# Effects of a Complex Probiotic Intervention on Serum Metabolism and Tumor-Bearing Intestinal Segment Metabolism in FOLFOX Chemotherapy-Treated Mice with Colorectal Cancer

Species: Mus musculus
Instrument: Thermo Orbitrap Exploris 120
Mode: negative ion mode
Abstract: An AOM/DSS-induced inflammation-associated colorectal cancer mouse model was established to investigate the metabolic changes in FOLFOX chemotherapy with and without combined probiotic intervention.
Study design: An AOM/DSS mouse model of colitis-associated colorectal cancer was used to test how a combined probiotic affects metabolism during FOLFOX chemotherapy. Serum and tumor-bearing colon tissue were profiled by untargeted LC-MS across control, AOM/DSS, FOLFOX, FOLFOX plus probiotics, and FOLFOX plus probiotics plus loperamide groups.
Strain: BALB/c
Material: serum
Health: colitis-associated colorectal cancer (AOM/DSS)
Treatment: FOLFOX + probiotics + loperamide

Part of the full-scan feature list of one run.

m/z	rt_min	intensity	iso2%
190.035	2.64	2.9e4	-
83.013	2.64	2.9e4	-
352.212	2.64	2.9e4	-
297.083	2.64	2.7e4	-
100.040	2.64	2.7e4	-
100.004	2.64	2.5e4	-
323.040	2.64	2.5e4	-
125.035	2.64	2.4e4	-
101.024	2.65	9.4e5	-
188.082	2.65	8.7e5	-
117.019	2.65	4.3e5	-
286.964	2.65	2.8e5	86
200.092	2.65	2.4e5	-
263.057	2.65	1.6e5	-
71.014	2.65	1.6e5	-
267.082	2.65	1.4e5	-
247.165	2.65	1.3e5	-
374.144	2.65	1.1e5	-
173.048	2.65	1.1e5	-
410.146	2.65	9.5e4	-
439.192	2.65	8.4e4	-
173.008	2.65	7.9e4	-
384.198	2.65	7.3e4	-
165.033	2.65	6.9e4	-
338.087	2.65	6.8e4	-
237.973	2.65	6.7e4	-
145.098	2.65	6.5e4	-
325.160	2.65	6.3e4	-
112.988	2.65	6.2e4	-
113.035	2.65	6.1e4	-
205.052	2.65	6.0e4	-
72.993	2.65	5.8e4	-
302.105	2.65	5.6e4	-
360.145	2.65	5.0e4	-
349.124	2.65	4.8e4	-
159.029	2.65	4.4e4	-
176.092	2.66	1.4e6	-
398.165	2.66	5.4e5	-
283.029	2.66	4.2e5	-
169.061	2.66	3.6e5	-
193.035	2.66	2.6e5	-
99.008	2.66	1.9e5	-
102.056	2.66	1.8e5	-
207.077	2.66	1.5e5	-
150.022	2.66	1.4e5	-
282.032	2.66	1.1e5	-
428.176	2.66	1.1e5	-
185.012	2.66	1.0e5	-
281.150	2.66	9.7e4	-
154.036	2.66	9.2e4	-
320.160	2.66	8.9e4	-
190.050	2.66	8.7e4	-
147.029	2.66	8.2e4	-
281.013	2.66	7.6e4	-
325.076	2.66	7.4e4	-
408.176	2.66	7.0e4	-
387.140	2.66	6.6e4	-
481.235	2.66	6.0e4	-
142.998	2.66	5.7e4	-
195.050	2.66	5.5e4	-
217.061	2.66	5.5e4	-
431.219	2.66	5.1e4	-
163.024	2.66	4.5e4	-
254.079	2.66	4.4e4	-
123.019	2.66	3.7e4	-
172.029	2.66	3.4e4	-
183.077	2.66	3.0e4	-
635.282	2.67	8.1e5	-
252.062	2.67	4.6e5	-
281.098	2.67	3.9e5	-
457.235	2.67	2.0e5	-
128.071	2.67	1.7e5	-
322.076	2.67	1.4e5	-
336.134	2.67	1.3e5	-
251.078	2.67	1.1e5	-
303.080	2.67	1.1e5	-
313.039	2.67	6.0e4	-
186.076	2.67	5.4e4	-
473.238	2.67	5.3e4	-
200.103	2.67	4.5e4	-
145.033	2.67	4.4e4	-
172.957	2.67	4.4e4	-
210.016	2.67	3.8e4	-
451.089	2.67	3.5e4	-
268.129	2.67	2.4e4	-
146.045	2.68	4.2e5	-
397.114	2.68	2.7e5	-
303.071	2.68	1.4e5	-
143.991	2.68	8.3e4	-
396.118	2.68	7.6e4	-
102.019	2.68	5.3e4	-
199.058	2.68	5.0e4	-
208.985	2.68	3.8e4	-
437.266	2.68	3.2e4	-
240.035	2.68	3.2e4	-
165.019	2.68	2.7e4	-
153.992	2.68	2.7e4	-
194.045	2.68	2.6e4	-
245.042	2.69	1.6e5	-
219.977	2.69	9.2e4	-
